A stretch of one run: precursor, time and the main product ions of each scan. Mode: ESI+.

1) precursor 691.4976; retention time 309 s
strong (>30%): 691.4960
medium (5-30%): 124.0775 155.0969 197.0814 261.1087 275.2058 323.2600 337.0990 338.1135 377.2320 397.3590 397.4209 431.0613 688.4775 689.3884
weak (<5%): 154.0776 231.1179 235.2805 241.0900 267.1544 290.8737 313.1598 353.2888 362.0186 365.1393 378.2308 395.3687 456.3699 471.2116 629.3722 630.3582 655.4587 688.5071 688.5443 689.4878 689.9247

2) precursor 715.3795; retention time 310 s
strong (>30%): 337.1049
medium (5-30%): 338.1092 401.2673
weak (<5%): 339.1126 402.2674

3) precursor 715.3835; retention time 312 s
strong (>30%): 337.1056
medium (5-30%): 338.1092 401.2642
weak (<5%): 127.1137 175.1346 215.1265 274.1783 306.2659 335.1845 335.8270 337.0326 337.7506 339.1154 339.1384 341.2621 366.2426 385.2317 399.1970 402.2671 402.3157 403.1938 403.2557 408.1460 439.3647 478.3447 524.3349 543.0967 584.9288 594.3211 626.5054 630.6127 642.0552 661.4489 712.0835 713.4448 713.4871

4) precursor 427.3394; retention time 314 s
strong (>30%): 427.3396
medium (5-30%): 166.0795 411.3629 425.2809
weak (<5%): 83.0783 149.0553 163.0749 173.0959 192.1907 207.1252 211.1475 213.1577 217.1627 219.1741 231.1391 249.0742 281.1745 287.1982 289.2709 301.1246 335.1469 354.0458 365.1759 371.1894 371.3043 379.3471 381.3075 382.3133 383.3630 386.1562 393.2723 393.3568 394.2235 425.1997 425.3457

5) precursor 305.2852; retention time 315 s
strong (>30%): 305.2829
medium (5-30%): 81.0275 95.0465 107.0813 109.1015 121.1003 135.1124 137.0951 158.9768 162.1278 163.1451 165.1672 176.1500 193.0387 257.1062 288.2687 303.1597

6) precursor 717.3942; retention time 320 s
strong (>30%): 337.1025
medium (5-30%): 338.1077 365.1366 403.2877 404.2692 715.4984
weak (<5%): 181.0858 197.1132 252.9646 332.9276 335.1167 337.2846 338.1562 340.1199 360.9895 366.1302 367.1376 386.2532 393.2105 402.1839 406.3280 437.2797 438.2211 462.8959 464.2440 483.2373 504.3146 526.1024 526.3494 599.4288 601.3124 648.2820 675.2459 680.4719 691.2350 714.4810

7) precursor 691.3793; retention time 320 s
strong (>30%): 337.1064
medium (5-30%): 338.1081 377.2685
weak (<5%): 133.0852 158.9837 225.0810 239.1356 309.2142 332.3098 337.3129 338.2407 339.0005 339.1042 339.1624 340.1095 352.1978 377.2348 378.2706 389.1300 489.7929 523.4714 535.8248 546.4291 547.3329 645.9286 657.4091 675.4913 681.4048 689.4385

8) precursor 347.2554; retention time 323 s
strong (>30%): 347.2589
medium (5-30%): 163.0716 164.0761 165.0828 287.9009 345.2375

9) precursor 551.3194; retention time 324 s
strong (>30%): 551.3189
medium (5-30%): 337.0993 495.2642 549.3009 549.3733
weak (<5%): 158.9912 185.1330 203.0120 229.1255 233.2357 249.1114 253.1094 303.2435 309.1874 317.3215 334.2010 335.2167 338.1066 364.2488 365.1467 371.1861 380.3224 417.0242 421.1745 437.8158 446.7496 447.1580 451.1107 464.2417 467.9878 479.2817 482.3656 504.1832 519.8363 536.4493 548.3727

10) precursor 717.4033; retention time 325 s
strong (>30%): 337.1060
medium (5-30%): 337.0621 338.1081 403.2858 715.5106
weak (<5%): 209.1532 259.2437 261.1210 285.8174 297.0682 310.1207 336.8115 337.2076 338.0517 339.1031 340.7847 359.2068 404.2928 409.1502 410.1438 428.9027 433.2595 439.3541 440.0560 475.1880 504.4479 530.0264 550.1266 575.3067 621.4156 631.1683 643.3730 655.0538 714.5002 715.1249 715.4524

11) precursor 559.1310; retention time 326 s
strong (>30%): 559.1315
medium (5-30%): 357.0709
weak (<5%): 127.1044 176.9940 185.1155 190.7863 207.1365 223.0576 224.0611 225.0582 227.0690 233.2115 236.0600 251.1240 269.1190 276.9838 282.0697 298.0601 299.0770 301.0570 325.2823 358.0749 367.2152 371.0960 373.0986 373.7674 383.2961 423.0778 447.0107 505.2890 541.2484 541.5115 544.2360 544.3943 555.1072 557.3864

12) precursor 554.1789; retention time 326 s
strong (>30%): 223.0654 285.0083 299.0634 355.0682 371.0997 551.6318
medium (5-30%): 147.0799 160.1482 197.0966 217.2030 223.0380 224.0589 266.9953 281.0500 286.0056 297.0147 297.0817 300.0618 315.1067 316.9561 356.0704 357.0701 357.1469 358.0835 372.1073 373.1011 429.0918 453.3535 485.4205 497.2696 550.6328 551.3106 551.3828 551.4130 552.3362 552.6341

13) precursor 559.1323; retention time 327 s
strong (>30%): 559.1319
medium (5-30%): 99.0778 133.0876 207.0932 226.0406 249.0669 281.0506 358.0660 372.2108 373.1041 557.3171
weak (<5%): 80.9464 124.0456 162.9097 163.9120 165.0807 181.0436 207.0350 207.1263 215.9775 227.1595 233.1157 239.1595 265.1227 287.0051 298.1378 299.0492 309.2944 356.0799 439.3482 463.1904 517.2211 519.2997 520.2844 557.0692 557.2386

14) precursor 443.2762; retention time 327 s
strong (>30%): 443.2763
medium (5-30%): 83.0080 83.0826 159.1126 165.0881 177.1618 178.0699 189.1661 206.1949 235.1679 241.1526 253.1998 287.1974 345.2749 411.3736 423.3666 425.3455 427.3377 428.3668 441.3463 441.3755
weak (<5%): 138.1376 181.1556 191.1002 192.1806 211.7843 236.1840 245.2117 283.1550 309.1939 318.2435 333.1140 369.9204 406.2627 406.3604 441.2570

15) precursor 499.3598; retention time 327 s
strong (>30%): 499.3596
medium (5-30%): 131.0816 167.1836 214.9044 317.1935 353.2180 450.3629 483.3713 496.3423 497.3212 497.3899
weak (<5%): 101.0567 109.0967 162.9020 171.0335 194.9807 219.1055 279.2288 295.2462 304.9641 307.2384 341.3049 347.0332 349.2395 365.1629 374.9766 397.3030 406.2213 455.2255 466.3041 497.0310

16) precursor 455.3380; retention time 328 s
strong (>30%): 455.3335
medium (5-30%): 141.1239 144.0870 149.0596 189.0814 250.1841 282.1289 327.2314 362.7672 408.1687 431.0154 436.3225 437.3509 439.3493 453.3245
weak (<5%): 155.1041 173.1315 199.1513 208.1806 212.0173 217.0953 279.2644 297.0746 325.2831 358.2621 371.2252 375.2001 390.9850 397.3400 400.0776 403.8199 425.0387 438.3321 439.3116 453.2348 453.3695

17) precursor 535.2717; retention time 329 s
strong (>30%): 535.2692
medium (5-30%): 475.2937 493.3286 533.3827
weak (<5%): 221.1420 267.1173 299.3092 330.7758 331.2620 335.2121 363.1776 371.0683 371.1020 405.2034 409.7656 419.2235 420.2392 435.2332 447.1418 447.2079 448.1970 448.2258 452.0144 454.3919 457.2921 468.0058 476.3084 477.3099 493.2114 494.3290 495.3378 496.3564 497.2849 507.2419 532.3658 533.3032

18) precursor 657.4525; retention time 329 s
strong (>30%): 657.4537
medium (5-30%): 338.1097 339.1131 375.1849
weak (<5%): 113.0962 153.0754 181.8808 238.9918 271.0445 283.2701 337.1081 341.1899 347.2274 362.2985 371.1805 373.7832 380.2131 390.3386 414.2978 417.2833 448.3103 471.3451 477.4199 491.3127 514.1319 515.1948 522.3118 536.1448 590.5212 621.4070 622.4610 637.4794 654.3878 655.4178 655.4662 655.5621

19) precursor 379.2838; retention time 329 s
strong (>30%): 379.2851
medium (5-30%): 82.0613 135.1161 137.0595 144.9548 160.0299 164.9935 174.9874 179.9626 185.0046 189.0034 197.0109 203.0536 209.0692 209.0928 217.0491 271.1003 278.1457 283.0904 299.1310 321.0925 337.1608 339.1787 357.1898 357.2281 359.1902 363.2641 377.3496
weak (<5%): 355.1826 358.2015

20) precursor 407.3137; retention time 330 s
strong (>30%): 407.3142
medium (5-30%): 360.3180 361.3282 405.2927 405.3309
weak (<5%): 150.1001 204.1879 230.1344 232.2039 237.1047 251.0890 267.2134 279.1042 283.2459 319.2365 327.1377 341.9510 359.3289 363.8545 365.1862 374.7981 387.3234 403.2684 405.2604

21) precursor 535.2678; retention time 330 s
strong (>30%): 535.2681
medium (5-30%): 363.1720 419.2354 475.3102 476.2964 493.3325 495.3631 497.2997 533.3591
weak (<5%): 135.1075 207.1319 227.2010 279.9609 280.1107 282.2776 286.8725 307.1097 311.2205 335.2145 345.1810 365.1448 395.3336 405.2113 407.3116 420.2426 421.3588 433.1999 435.2626 447.2150 447.2524 494.3231 495.2445 498.2813 532.3950 533.3143 533.3980

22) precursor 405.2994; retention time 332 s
strong (>30%): 405.2982
medium (5-30%): 188.1023 303.2329 337.1118
weak (<5%): 163.0718 195.1193 199.1491 255.0752 267.1841 267.2112 311.9466 317.9278 329.1613 347.1793 360.3045 403.3006

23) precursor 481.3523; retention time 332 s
strong (>30%): 481.3504
medium (5-30%): 155.1057 178.0894 332.0184 418.0790 443.3468 478.3564 479.1647
weak (<5%): 82.9405 131.0834 155.0126 176.8656 234.8862 289.0693 302.9617 320.1502 338.0870 348.2858 348.8047 360.7974 373.1636 388.2220 393.1916 403.7808 407.2909 421.3219 435.0518 437.0165 445.3554 453.0788 479.2330 479.2801 479.3489

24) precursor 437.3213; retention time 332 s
strong (>30%): 437.3270
medium (5-30%): 121.0882 135.1067 155.0988 191.1337 268.0932 285.0777 301.2506 379.2208 397.0551 434.3040 435.3049
weak (<5%): 197.0129 224.1554 279.2234 284.0994 345.2384 349.1889 373.7899 393.3779 396.2633 399.2855 401.3383

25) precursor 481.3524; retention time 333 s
strong (>30%): 481.3536
medium (5-30%): 136.0557 165.0877 167.0713 175.1115 196.0135 198.1297 238.1098 239.9044 245.9968 267.2013 270.1973 296.9888 323.1475 338.1131 404.0688 417.0558 419.2239 421.0149 423.3248 439.3327 441.2250 452.0472 463.3589 475.9300 479.2995 479.3608 479.4055

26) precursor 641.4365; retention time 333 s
strong (>30%): 641.4381
medium (5-30%): 167.0589 217.0512 245.1410 268.1291 291.2144 303.1283 309.2085 311.2964 313.1628 327.1429 327.8523 329.8668 338.0938 345.2922 392.2970 397.3036 400.1644 420.1970 429.2559 442.2332 446.7170 452.2019 455.2673 497.3365 562.8483 563.4451 564.6621 599.1094 628.6544 638.3434 638.4322 638.5939 639.4081 639.8795
weak (<5%): 197.0662

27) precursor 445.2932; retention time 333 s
strong (>30%): 445.2959
medium (5-30%): 109.0742 113.1314 136.0840 149.0604 191.0905 203.1739 244.8395 245.2155 259.1663 284.2333 285.1454 303.2505 303.2664 305.2852 315.1792 315.2342 317.1413 385.2762 386.3247 389.1696 402.1036 405.0112 405.2504 422.8718 423.7328 424.3616 425.3707 426.3010 426.3828 427.3610 429.3651 443.3460
weak (<5%): 442.3720

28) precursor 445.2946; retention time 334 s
strong (>30%): 445.2927
medium (5-30%): 385.2731 409.3427 427.3621 443.2871 443.3286
weak (<5%): 90.9680 95.0791 109.0963 123.1214 129.0406 131.0870 135.0778 231.1346 245.1523 259.1811 261.1863 267.0166 269.2100 271.1650 273.1837 277.1520 292.1203 295.2218 313.2235 317.2725 325.2379 332.2602 365.3145 367.1953 396.7030 397.3448 407.3750 429.0847 429.2794 443.2444

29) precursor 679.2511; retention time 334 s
strong (>30%): 337.1042 365.1359 366.1450
medium (5-30%): 338.1104 675.4502
weak (<5%): 115.9547 190.0502 239.0266 241.0377 267.1258 294.0956 339.1017 340.1192 347.1817 360.2976 363.1401 364.1832 365.1867 367.1162 367.1462 383.1276 383.2420 432.3797 440.3705 485.1704 487.3535 503.2193 612.3711 617.4937 630.6926 656.9193 658.9405 661.4425 675.4052 675.5062 677.4303

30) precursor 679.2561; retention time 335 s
strong (>30%): 337.1056 365.1376
medium (5-30%): 338.1129 366.0970 366.1393 367.1463
weak (<5%): 144.0944 184.0617 190.9025 193.1299 218.2310 289.1653 309.1894 336.2352 337.1967 339.1053 365.0594 367.9416 368.0495 378.8126 438.2329 439.2480 457.2010 488.3736 500.4270 548.2758 552.4006 623.0325 631.1235 644.2103 677.0456 677.2641 677.3484 677.4072 677.4610 677.4999

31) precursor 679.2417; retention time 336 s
strong (>30%): 337.1048 365.1358
medium (5-30%): 338.1128 366.1389
weak (<5%): 180.9166 193.1000 199.1380 203.1805 206.1387 232.0988 275.2889 301.1228 319.1852 338.1945 339.1073 339.2303 345.2182 364.2017 365.2770 367.1491 371.2287 409.0271 419.2360 422.7368 447.2885 491.3292 506.9211 533.3385 551.3530 575.4568 660.5248 675.0089 675.5258 676.4318 677.3740 677.4584

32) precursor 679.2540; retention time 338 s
strong (>30%): 337.1039 365.1378
medium (5-30%): 338.1109 366.1394
weak (<5%): 178.9935 221.1202 238.1236 255.1726 281.1004 338.3093 339.1176 351.1753 354.7667 361.1523 366.2556 367.1383 380.3695 381.1409 387.2110 411.0437 421.3333 439.3415 464.3864 519.8522 569.3312 595.7698 633.9581 643.5811 676.4891 676.8658 677.2451 677.3181 677.4040 677.4849

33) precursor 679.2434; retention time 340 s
strong (>30%): 365.1386
medium (5-30%): 337.1034 338.1066 366.1412 367.1423
weak (<5%): 243.0989 285.1790 293.2075 295.2236 296.1727 338.9666 361.1972 366.0932 378.3244 379.3338 381.2074 383.2708 407.3294 421.0403 435.2190 459.2740 466.3676 517.3257 519.2423 537.4861 583.3661 599.4195 616.9830 619.1649 634.3022 637.3262 655.0739 677.4807

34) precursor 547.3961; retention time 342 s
strong (>30%): 207.0976 208.0988 221.1138 235.1356 282.1380 319.2231 337.1087 377.2764 547.4014
medium (5-30%): 85.0174 129.0844 157.0457 189.0462 192.0754 193.0196 204.1379 233.1610 252.9757 261.0865 265.1389 276.9323 293.2159 314.0635 331.2135 331.3130 332.3317 337.2269 351.8477 370.2621 376.7870 377.7714 393.2553 412.3835 414.2838 524.9142 545.3950

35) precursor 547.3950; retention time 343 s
strong (>30%): 111.0740 147.0829 155.0983 207.1006 208.0810 209.0854 282.1483 337.1103 379.2652 525.9035 545.3629 547.3980
medium (5-30%): 108.0512 236.1288 240.8901 248.8988 250.1577 251.1899 269.9051 284.1582 298.3526 299.3499 319.2252 321.2483 337.2395 341.1881 353.2054 365.1330 381.1000 381.7862 388.2379 393.3422 411.3633 504.7265 523.9930 544.3655

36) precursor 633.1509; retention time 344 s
strong (>30%): 633.1515
medium (5-30%): 373.0919
weak (<5%): 87.0361 199.1487 219.1732 223.0616 225.0601 267.0242 269.1769 285.0160 287.0008 298.0911 299.0814 300.0704 301.0779 337.1027 340.2383 356.0787 357.0714 358.0669 359.0713 371.0961 375.0909 387.0551 448.1061 451.1219 471.9182 527.4548 545.2628 560.4774 567.4388 593.3106 615.4998 629.4155 631.3752 631.4519

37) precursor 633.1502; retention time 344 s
strong (>30%): 633.1505
medium (5-30%): 357.0702 373.1053
weak (<5%): 87.0403 157.1191 166.1267 186.1154 202.0387 209.0132 223.0657 224.0656 225.0647 267.0159 282.0340 287.0027 295.8820 297.0858 299.0679 310.9861 355.0711 356.0691 359.9939 361.0315 371.1001 372.0915 373.0684 374.1058 439.9356 445.1190 447.1241 448.1189 450.1161 521.5161 630.4465 631.4180 631.4515

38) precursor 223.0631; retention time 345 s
strong (>30%): 223.0648
medium (5-30%): 151.9672 153.9575 159.9428 169.9565 177.1032 182.9632 187.9683 191.0035 192.0519 200.9731 207.0317 209.0296

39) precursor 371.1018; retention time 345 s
strong (>30%): 285.0063 355.0710
medium (5-30%): 91.0553 105.0296 162.9057 182.0427 226.0988 240.9385 266.9982 277.8895 278.9746 284.8063 286.0032 286.0968 299.0597 303.0142 304.0259 324.6697 340.8796 356.0736 357.0426 357.0741 369.2625 371.1005
weak (<5%): 113.0232 119.0540 273.0529 282.0531 355.3450 358.0530

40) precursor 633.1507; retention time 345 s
strong (>30%): 633.1495
medium (5-30%): 87.0400 97.0688 133.9771 175.1284 210.0292 287.0353 291.2180 299.0816 304.1153 337.1108 339.0957 340.8071 355.0707 357.0709 361.0127 371.0949 372.1061 373.0795 374.1061 408.2042 431.0826 448.1183 595.1624 615.4399 631.3953 631.4551
weak (<5%): 148.0988 361.9583 367.9751 372.1423 423.3672 506.1215 613.0325 618.0422 631.2733

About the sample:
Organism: Homo sapiens
MS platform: maXis
Sample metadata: clinical group: healthy; material: feces
Study: DrugMetabolism
